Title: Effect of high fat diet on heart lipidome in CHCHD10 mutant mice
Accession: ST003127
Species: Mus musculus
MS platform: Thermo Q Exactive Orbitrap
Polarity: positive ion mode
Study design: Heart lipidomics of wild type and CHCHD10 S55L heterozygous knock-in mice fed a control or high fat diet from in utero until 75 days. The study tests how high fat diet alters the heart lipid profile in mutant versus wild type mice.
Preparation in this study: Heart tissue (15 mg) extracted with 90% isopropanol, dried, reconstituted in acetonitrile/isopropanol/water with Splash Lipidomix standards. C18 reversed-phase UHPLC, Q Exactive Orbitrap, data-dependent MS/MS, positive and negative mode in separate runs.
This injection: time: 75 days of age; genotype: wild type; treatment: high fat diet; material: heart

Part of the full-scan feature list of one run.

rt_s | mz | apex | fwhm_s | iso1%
390 | 622.4068 | 3.0e5 | 8 | 43
390 | 994.6716 | 2.8e5 | 6 | -
390 | 440.3726 | 2.6e5 | 15 | -
390 | 543.2719 | 2.6e5 | 8 | -
391 | 486.3457 | 4.7e6 | 9 | -
391 | 966.6516 | 4.6e6 | 7 | 54
391 | 525.3083 | 2.6e6 | 8 | -
391 | 988.6324 | 2.0e6 | 6 | 66
391 | 336.3255 | 1.7e6 | 12 | 22
391 | 469.3414 | 1.2e6 | 9 | 33
391 | 810.5991 | 1.2e6 | 5 | 44
391 | 468.3892 | 8.9e5 | 9 | 35
391 | 508.3270 | 7.8e5 | 9 | -
391 | 834.5993 | 7.5e5 | 7 | 54
391 | 806.5686 | 7.3e5 | 6 | 46
391 | 760.5835 | 7.2e5 | 8 | 43
391 | 586.3269 | 6.8e5 | 8 | 26
391 | 376.3180 | 6.3e5 | 8 | 37
391 | 1010.6143 | 6.2e5 | 7 | 40
391 | 782.5674 | 6.0e5 | 8 | 42
391 | 788.6143 | 5.8e5 | 5 | -
391 | 642.4780 | 4.9e5 | 9 | 61
391 | 786.5997 | 4.8e5 | 8 | 62
391 | 562.3475 | 4.0e5 | 8 | 47
391 | 808.5822 | 3.9e5 | 7 | -
391 | 758.5683 | 3.6e5 | 6 | -
391 | 319.2992 | 3.2e5 | 12 | -
391 | 1032.5988 | 2.5e5 | 8 | -
391 | 1004.6033 | 2.4e5 | 6 | 53
391 | 392.2924 | 2.4e5 | 7 | -
391 | 1001.6546 | 2.4e5 | 6 | 47
392 | 510.3552 | 2.5e6 | 11 | 30
392 | 518.2651 | 1.9e6 | 8 | 18
392 | 959.6069 | 1.5e6 | 6 | 50
392 | 524.2721 | 1.0e6 | 12 | 23
392 | 462.2972 | 9.9e5 | 8 | 26
392 | 981.5870 | 6.1e5 | 7 | 46
392 | 506.3243 | 4.8e5 | 8 | -
392 | 965.6455 | 3.7e5 | 6 | -
393 | 339.2890 | 7.6e5 | 8 | 26
395 | 518.3006 | 2.3e6 | 7 | 29
395 | 1109.6613 | 1.1e6 | 6 | 44
395 | 988.6720 | 3.2e5 | 5 | -
395 | 702.5356 | 3.2e5 | 12 | 42
395 | 712.5196 | 2.9e5 | 9 | 37
395 | 981.6311 | 2.7e5 | 5 | -
395 | 543.4146 | 2.6e5 | 7 | -
395 | 789.6182 | 2.6e5 | 15 | -
395 | 600.3499 | 2.4e5 | 7 | -
396 | 536.3706 | 1.3e6 | 8 | 31
396 | 1102.6145 | 9.2e5 | 7 | 60
396 | 1080.6344 | 8.9e5 | 7 | 52
396 | 1087.6788 | 8.6e5 | 7 | 45
396 | 1124.5924 | 3.8e5 | 6 | -
396 | 1131.6431 | 2.9e5 | 8 | 53
396 | 312.3621 | 2.8e5 | 9 | -
396 | 574.3862 | 2.6e5 | 8 | 43
397 | 623.3162 | 5.4e6 | 9 | 31
397 | 341.3046 | 2.3e6 | 8 | 22
397 | 639.2881 | 6.7e5 | 8 | 32
397 | 741.4786 | 5.7e5 | 7 | -
397 | 598.4519 | 5.1e5 | 7 | 33
397 | 618.3609 | 2.4e5 | 8 | 44
398 | 742.5005 | 2.1e6 | 7 | 47
398 | 735.3972 | 1.8e6 | 8 | 46
398 | 719.4231 | 1.5e6 | 8 | 47
398 | 645.2981 | 1.3e6 | 11 | 32
398 | 565.3136 | 5.4e5 | 11 | 45
398 | 420.3316 | 4.5e5 | 99 | -
398 | 661.2702 | 2.8e5 | 9 | -
398 | 755.4942 | 2.7e5 | 6 | -
398 | 646.3904 | 2.5e5 | 8 | -
398 | 826.5880 | 2.5e5 | 7 | 49
399 | 695.3577 | 9.5e5 | 8 | -
399 | 424.3628 | 7.1e5 | 9 | 24
399 | 658.5092 | 5.0e5 | 9 | -
399 | 668.4936 | 4.0e5 | 8 | 40
399 | 1061.5634 | 2.7e5 | 9 | -
399 | 407.3365 | 2.6e5 | 7 | -
400 | 697.3608 | 4.7e6 | 8 | 41
400 | 526.3137 | 3.2e6 | 9 | 27
400 | 681.3422 | 2.5e6 | 8 | -
400 | 700.3130 | 1.7e6 | 8 | 39
400 | 696.3804 | 1.6e6 | 8 | -
400 | 581.2410 | 4.2e5 | 7 | -
400 | 878.5813 | 3.3e5 | 7 | 47
400 | 678.3315 | 2.8e5 | 7 | 46
400 | 570.2780 | 2.6e5 | 11 | 28
402 | 426.3572 | 4.8e6 | 9 | 26
402 | 724.4093 | 4.1e6 | 8 | 46
402 | 352.3206 | 2.3e6 | 8 | 29
402 | 710.3934 | 1.5e6 | 8 | 37
402 | 548.2953 | 6.9e5 | 11 | 24
402 | 335.2940 | 5.4e5 | 8 | 25
402 | 374.3025 | 4.9e5 | 8 | -
402 | 792.4104 | 4.7e5 | 9 | 45
402 | 597.3328 | 4.4e5 | 9 | 32
402 | 680.3472 | 3.9e5 | 7 | -
402 | 397.3785 | 2.6e5 | 8 | -
403 | 554.4258 | 3.5e5 | 8 | -
